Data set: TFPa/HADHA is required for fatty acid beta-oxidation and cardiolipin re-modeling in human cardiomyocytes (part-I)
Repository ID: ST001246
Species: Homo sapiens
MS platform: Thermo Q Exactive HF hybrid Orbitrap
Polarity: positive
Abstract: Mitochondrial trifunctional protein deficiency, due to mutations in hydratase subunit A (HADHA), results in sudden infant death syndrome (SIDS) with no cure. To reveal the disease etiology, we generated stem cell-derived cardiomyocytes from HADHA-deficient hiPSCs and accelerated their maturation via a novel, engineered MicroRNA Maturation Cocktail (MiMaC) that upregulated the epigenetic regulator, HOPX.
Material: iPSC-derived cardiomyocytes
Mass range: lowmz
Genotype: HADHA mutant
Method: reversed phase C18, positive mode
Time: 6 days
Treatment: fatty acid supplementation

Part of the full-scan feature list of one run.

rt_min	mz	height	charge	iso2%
8.00	648.5617	1.7e5	-	-
8.02	647.5584	4.9e5	-	-
8.02	270.2296	1.9e5	-	-
8.03	129.1023	6.9e5	-	-
8.03	673.5741	2.3e5	1	-
8.04	198.1767	2.8e5	-	-
8.04	279.1450	2.4e5	-	-
8.06	130.1534	2.3e5	-	-
8.06	196.1591	1.9e5	-	-
8.07	342.1677	2.1e5	-	-
8.07	750.5579	2.0e5	1	-
8.09	676.6604	2.8e5	-	-
8.09	135.0838	5.0e5	-	-
8.09	130.1614	4.9e5	-	-
8.10	698.6425	4.7e5	1	-
8.11	608.6338	2.5e5	1	-
8.14	164.1362	3.8e5	-	-
8.14	950.7785	3.0e5	1	-
8.14	751.7641	2.2e5	-	-
8.14	694.6819	1.8e5	-	-
8.14	632.6339	1.5e6	1	-
8.14	737.7496	5.0e5	1	-
8.17	132.1383	7.7e5	-	-
8.17	635.6526	2.5e5	-	-
8.17	130.1533	2.2e5	-	-
8.19	634.6494	4.7e5	-	-
8.19	656.6317	1.9e5	1	-
8.19	214.9521	1.6e5	-	-
8.20	196.1802	1.8e5	-	-
8.20	692.4211	1.8e5	-	-
8.21	239.2246	1.9e5	-	-
8.24	135.0838	5.0e5	-	-
8.24	210.3152	1.8e5	-	-
8.26	214.0705	2.5e5	-	-
8.26	214.0992	9.7e5	-	-
8.28	213.2296	1.7e5	-	-
8.28	214.9547	1.6e5	-	-
8.30	210.3125	1.6e5	-	-
8.30	214.1485	1.6e5	-	-
8.31	130.1613	5.2e5	-	-
8.31	149.0300	1.7e5	-	-
8.31	227.2063	1.6e5	-	-
8.31	132.1383	7.5e5	-	-
8.31	254.8238	2.0e5	-	-
8.32	210.0583	2.0e5	-	-
8.33	214.0703	2.6e5	-	-
8.33	217.9668	1.7e5	-	-
8.34	226.9513	5.6e5	-	-
8.34	301.1945	1.6e5	-	-
8.36	980.2767	2.1e5	1	76
8.39	130.1533	2.0e5	-	-
8.40	303.1470	3.3e5	-	-
8.40	256.8206	2.4e5	-	-
8.40	214.1086	2.4e5	-	-
8.40	214.0331	1.9e5	-	-
8.42	552.4901	6.5e5	1	15
8.42	415.2723	1.9e5	-	-
8.44	818.6137	3.0e5	1	-
8.44	795.6273	1.8e5	1	-
8.44	812.6552	5.8e5	1	-
8.46	817.6104	5.7e5	-	-
8.46	196.1803	2.0e5	-	-
8.47	130.1614	5.6e5	-	-
8.47	214.0705	3.4e5	-	-
8.49	121.0284	2.6e5	-	-
8.49	227.2063	2.0e5	-	-
8.49	368.2701	1.7e5	-	-
8.49	432.2380	1.8e5	-	-
8.49	214.9549	1.6e5	-	-
8.51	149.0199	5.5e5	1	-
8.51	186.0542	1.6e5	-	-
8.52	135.0837	4.7e5	-	-
8.53	198.1766	3.1e5	-	-
8.54	575.5375	2.1e5	1	-
8.54	208.8911	1.9e5	-	-
8.55	218.0844	1.9e5	-	-
8.56	848.7279	3.8e5	1	-
8.57	317.1148	8.9e5	-	-
8.57	225.2092	5.6e5	-	-
8.57	130.1621	5.4e5	-	-
8.57	135.0837	5.4e5	-	-
8.57	371.2403	3.1e5	-	-
8.57	279.1735	3.0e5	-	-
8.57	213.1910	2.2e5	-	-
8.57	342.1676	2.2e5	-	-
8.57	210.0842	1.7e5	-	-
8.58	124.0870	3.4e5	-	-
8.58	429.2401	3.1e5	1	-
8.58	580.2957	2.9e5	-	-
8.58	338.3416	1.6e5	-	-
8.59	206.8939	2.6e5	-	-
8.59	198.1766	2.4e5	-	-
8.60	196.1797	2.0e5	-	-
8.60	213.2320	1.8e5	-	-
8.61	750.5577	2.1e5	-	-
8.64	210.3151	1.8e5	-	-
8.64	142.0039	2.5e5	-	-
8.64	130.1533	2.3e5	-	-
8.66	135.0838	4.5e5	-	-
8.67	214.0309	1.7e5	-	-
8.67	214.1086	2.3e5	-	-
8.68	213.2292	1.8e5	-	-
8.69	196.1592	2.3e5	-	-
8.70	214.9551	1.8e5	-	-
8.72	131.1562	1.6e5	-	-
8.72	636.6651	1.6e5	-	-
8.73	135.0838	5.7e5	-	-
8.73	214.0705	2.4e5	-	-
8.73	130.1535	2.3e5	-	-
8.74	153.1386	2.1e5	-	-
8.74	199.1805	1.6e5	-	-
8.75	214.0737	4.4e5	-	-
8.75	214.1090	2.1e5	-	-
8.77	214.0671	1.6e5	-	-
8.78	797.7853	2.2e5	1	-
8.78	282.2792	1.6e5	-	-
8.79	198.1767	2.5e5	-	-
8.79	130.1533	2.3e5	-	-
8.79	214.0334	1.8e5	-	-
8.80	437.3456	3.2e5	-	-
8.80	1055.2962	1.7e5	1	-
8.81	125.1074	4.5e5	-	-
8.81	121.0284	3.7e5	-	-
8.81	612.5923	2.9e5	-	-
8.81	450.3579	2.5e5	-	-
8.82	213.2308	3.1e5	-	-
8.82	214.9534	3.0e5	-	-
8.83	887.6885	2.0e6	1	25
8.83	864.6985	1.6e5	-	-
8.84	573.4877	1.6e6	1	11
8.84	910.7607	1.1e6	1	21
8.84	952.8113	4.6e5	1	-
8.84	903.6621	4.2e5	1	17
8.84	966.8265	3.6e5	1	34
8.84	886.7455	2.3e5	-	-
8.84	623.5029	2.3e5	1	-
8.84	938.7956	2.1e5	1	-
8.85	865.7055	2.2e5	1	-
8.86	197.0808	6.5e5	-	-
8.86	220.6793	2.7e5	-	-
8.86	750.5581	2.5e5	-	-
8.86	981.7572	1.7e5	-	-
8.87	909.7442	9.3e5	-	-
8.87	220.9302	1.6e5	-	-
8.87	149.8730	2.0e5	-	-
8.88	880.7173	1.9e5	1	-
8.88	366.2850	1.8e5	-	-
8.90	149.0299	2.2e5	-	-
8.90	226.2166	2.1e5	-	-
8.90	196.1803	2.0e5	-	-
8.90	331.2481	2.0e5	-	-
8.93	214.1481	1.9e5	-	-
8.93	236.1675	1.2e6	1	-
8.93	350.2542	3.0e5	-	-
8.93	198.1767	2.9e5	-	-
8.93	797.7851	2.3e5	-	-
8.94	393.2902	4.5e5	-	-
8.94	663.4533	3.1e5	-	-
8.94	760.5850	2.8e5	1	-
8.94	419.3154	2.4e5	-	-
8.94	864.7238	2.3e5	1	-
8.94	210.0841	2.2e5	-	-
8.94	210.0583	2.0e5	-	-
8.95	130.1532	2.3e5	-	-
8.95	192.0735	2.1e5	-	-
8.95	190.0498	2.1e5	-	-
8.95	196.1591	1.8e5	-	-
8.96	187.0575	5.4e5	-	-
8.98	124.0870	3.1e5	-	-
8.98	217.9688	1.8e5	-	-
8.98	210.3125	1.7e5	-	-
8.98	214.1455	1.6e5	-	-
8.99	625.5191	7.9e5	1	7
9.00	214.0330	1.7e5	-	-
9.00	142.9964	1.7e5	-	-
9.01	269.2260	2.0e5	-	-
9.03	626.6081	2.3e5	-	-
9.04	135.0838	5.9e5	-	-
9.06	130.1534	2.5e5	-	-
9.06	751.5615	1.7e5	-	-
9.06	302.1444	1.7e6	1	-
9.06	214.0705	2.7e5	-	-
9.07	579.2926	2.6e5	1	-
9.08	213.1909	2.0e5	-	-
9.08	216.9227	4.5e5	-	-
9.08	429.2402	1.9e5	-	-
9.08	537.3944	1.7e5	-	-
9.08	218.9198	1.7e5	-	-
9.09	317.1148	4.9e5	-	-
9.09	226.9512	3.4e5	-	-
9.09	214.0314	2.6e5	-	-
9.09	239.2246	1.7e5	-	-
9.10	149.0304	2.5e5	-	-
9.10	210.0583	2.0e5	-	-
9.11	130.1543	2.1e5	-	-
9.12	850.7070	3.9e5	1	32
9.13	144.1747	7.4e5	-	-
9.13	213.2289	1.6e5	-	-
9.14	130.1622	5.8e5	-	-
9.16	797.7855	4.3e5	1	-
9.16	198.1766	3.0e5	-	-
9.16	186.0540	2.0e5	-	-
9.16	409.3827	1.9e5	-	-
9.18	214.0991	7.4e5	-	-
9.19	192.0735	1.6e5	-	-
9.20	279.1735	3.2e5	-	-
9.20	214.9533	2.4e5	-	-
9.20	213.2317	2.2e5	-	-
9.20	184.1444	1.9e5	-	-
9.20	366.2850	1.8e5	-	-
9.21	573.4877	5.9e5	1	-
9.21	575.5037	2.9e5	-	-
9.21	663.4537	2.7e5	1	-
9.21	760.5845	2.4e5	1	-
9.21	844.7187	2.4e5	1	-
9.21	190.0498	2.0e5	-	-
9.21	799.7972	1.9e5	1	-
9.21	576.5060	1.8e5	-	-
9.21	331.2480	2.1e5	-	-
9.22	214.0298	2.4e5	-	-
9.22	918.7533	1.9e5	-	-
9.22	214.0337	1.9e5	-	-
9.22	196.1590	1.7e5	-	-
9.23	603.5254	5.5e5	-	-
9.23	893.7406	1.6e5	-	-
9.24	214.1017	1.1e6	-	-
9.24	214.0739	5.2e5	-	-
9.24	214.1087	2.6e5	-	-
9.24	196.1802	1.8e5	-	-
9.24	279.1357	1.7e5	-	-
9.25	532.4390	4.0e5	-	-
9.25	338.3416	3.2e5	-	-
9.25	149.0306	2.7e5	-	-
9.26	480.3955	2.5e5	-	-
9.26	149.0165	2.1e5	-	-
9.26	671.5032	1.8e5	-	-
9.26	196.1591	1.8e5	-	-
9.26	429.3727	1.6e5	-	-
9.26	213.1606	3.5e5	-	-
9.27	922.7613	3.4e5	-	-
9.27	816.7071	3.4e5	-	-
9.27	467.3155	2.6e5	-	-
9.27	843.7260	2.5e5	-	-
9.27	921.7438	1.9e5	-	-
9.27	220.1820	1.6e5	-	-
9.28	132.1383	8.0e5	-	-
9.28	441.2999	1.6e5	-	-
9.28	214.0633	1.6e5	-	-
9.29	908.7473	1.8e6	1	26
9.29	907.7284	1.3e6	-	-
9.29	197.0808	1.1e6	1	-
9.29	936.7797	6.3e5	1	26
9.29	627.5344	4.0e5	-	-
9.29	901.6460	2.7e5	1	-
9.29	713.5507	2.0e5	1	-
9.29	455.3158	1.8e5	-	-
9.29	781.6127	1.7e5	1	-
9.29	964.8114	1.2e6	1	28
9.29	220.1754	2.6e5	-	-
9.29	535.3781	2.1e5	-	-
9.29	923.7626	2.1e5	-	-
9.29	399.2530	1.8e5	-	-
9.30	842.7221	3.4e5	-	-
9.30	130.1533	2.1e5	-	-
9.31	130.1612	7.1e5	-	-
9.31	817.7107	1.8e5	-	-
9.31	210.3136	1.7e5	-	-
9.31	217.9681	1.6e5	-	-
9.31	139.1230	4.7e5	-	-
9.31	869.7410	2.0e5	-	-
9.32	464.3732	5.0e5	-	-
9.32	825.8167	4.1e5	1	-
9.32	640.6236	4.1e5	-	-
9.32	121.0284	3.6e5	-	-
9.32	740.6760	2.5e5	1	-
9.32	625.5187	2.4e5	1	-
9.32	750.5575	2.3e5	-	-
9.32	186.0543	2.2e5	-	-
9.32	415.2113	2.2e5	-	-
9.32	210.0842	2.0e5	-	-
9.32	196.1446	1.8e5	-	-
9.32	945.7729	1.7e5	-	-
9.32	970.7854	1.6e5	-	-
9.34	200.0737	5.9e5	-	-
9.34	493.4082	5.2e5	-	-
9.34	371.2402	3.6e5	-	-
9.34	149.0163	3.2e5	-	-
9.34	371.3153	2.2e5	-	-
9.34	130.1523	2.1e5	-	-
9.34	465.3767	1.9e5	-	-
9.34	641.6274	1.6e5	-	-
9.35	135.0837	5.2e5	-	-
9.35	164.9205	1.6e5	-	-
9.36	766.6914	3.6e5	1	-
9.38	369.3516	2.1e5	-	-
9.39	149.0305	2.5e5	-	-
9.39	832.6967	6.6e5	1	23
9.39	213.1595	2.1e5	-	-
9.39	944.7690	1.8e5	-	-
9.40	206.8939	1.7e5	-	-
9.42	214.9554	1.7e5	-	-
9.42	130.1616	5.9e5	-	-
9.44	213.2291	1.9e5	-	-
9.44	302.1444	2.0e6	1	-
9.44	132.1383	8.4e5	-	-
9.44	579.2927	3.5e5	-	-
9.44	214.1085	2.7e5	-	-
9.44	279.1735	2.6e5	-	-
9.44	825.8166	2.5e5	-	-
9.44	214.1122	1.7e5	-	-
9.44	239.2246	1.7e5	-	-
9.45	352.2482	1.2e6	-	-
9.45	317.1148	6.8e5	-	-
9.45	797.7860	5.2e5	1	21
9.45	792.7077	5.2e5	1	-
9.45	868.7374	3.5e5	1	-
9.45	797.6620	3.0e5	1	-
9.45	437.3454	3.0e5	-	-
9.45	823.6774	3.0e5	-	-
9.45	691.4179	2.5e5	1	-
9.45	450.3579	2.4e5	-	-
9.45	873.6928	1.8e5	-	-
9.46	196.1798	1.9e5	-	-
9.47	214.1018	1.1e6	-	-
9.47	124.0870	3.7e5	-	-
9.47	214.1053	5.0e5	-	-
9.50	170.0964	2.9e5	-	-
9.51	130.1533	2.9e5	-	-
9.51	213.2283	1.9e5	-	-
9.51	338.2326	7.1e5	-	-
9.51	894.7551	7.0e5	1	-
9.51	818.7235	6.0e5	-	-
9.51	190.0499	1.7e5	-	-
9.51	575.5030	1.7e5	-	-
9.52	214.9538	2.3e5	-	-
9.52	213.2322	2.1e5	-	-
9.52	750.5572	2.0e5	-	-
9.52	196.1591	1.8e5	-	-
9.55	129.1022	6.7e5	-	-
9.55	217.9698	1.7e5	-	-
9.55	210.3120	1.7e5	-	-
9.56	217.9668	1.7e5	-	-
9.56	371.3154	1.7e5	-	-
9.56	920.7702	8.6e5	1	-
9.56	599.5034	4.5e5	1	-
9.56	214.0307	3.6e5	-	-
9.56	819.7263	3.4e5	-	-
9.56	383.3308	2.7e5	-	-
9.56	970.7854	2.6e5	1	-
9.56	131.1562	2.0e5	-	-
9.56	627.5346	1.8e5	-	-
9.56	996.8015	1.7e5	1	-
9.57	654.6393	3.1e5	-	-
9.57	869.7421	2.3e5	-	-
9.57	369.3516	2.2e5	1	-
9.58	151.0275	2.3e5	-	-
9.58	688.6034	2.0e5	1	-
9.62	409.3827	1.1e6	1	-
9.62	210.3148	1.7e5	-	-
9.63	708.6653	2.9e5	1	-
9.63	301.1945	2.1e5	-	-
9.63	158.1539	2.0e5	-	-
9.64	213.2320	2.2e5	-	-
9.64	899.7083	2.0e5	-	-
9.64	214.9527	2.0e5	-	-
9.64	713.6201	2.2e5	-	-
9.64	465.3765	1.7e5	-	-
9.64	415.2113	1.6e5	-	-
9.65	279.1735	2.3e5	-	-
9.65	214.0335	2.3e5	-	-
9.65	872.7620	2.1e5	-	-
9.67	826.8198	2.6e5	1	-
9.68	323.1965	5.9e5	-	-
9.68	279.1771	3.8e5	-	-
9.69	149.0183	4.4e5	-	-
9.69	227.2064	2.2e5	-	-
9.69	130.1537	2.2e5	-	-
9.69	825.8169	5.0e5	-	-
9.69	303.1469	2.3e5	-	-
9.70	130.1622	5.6e5	-	-
9.70	925.7248	2.6e5	1	-
9.72	946.7857	9.0e5	1	-
9.72	951.7409	5.8e5	-	-
9.72	279.1357	1.6e5	-	-
9.73	972.8014	6.2e5	1	49
9.73	135.0838	5.6e5	-	-
9.73	998.8163	2.3e5	1	-
9.74	226.9512	5.9e5	-	-
9.74	977.7569	3.9e5	1	30
9.74	214.1087	3.0e5	-	-
9.74	218.9198	2.1e5	-	-
9.74	429.2402	1.7e5	-	-
9.74	537.3947	1.6e5	-	-
9.74	845.7424	5.7e5	-	-
9.74	216.9227	5.6e5	-	-
9.74	952.7440	3.3e5	-	-
9.75	130.1533	2.6e5	-	-
9.76	196.1591	1.9e5	-	-
9.76	131.1562	1.9e5	-	-
9.76	844.7392	9.2e5	-	-
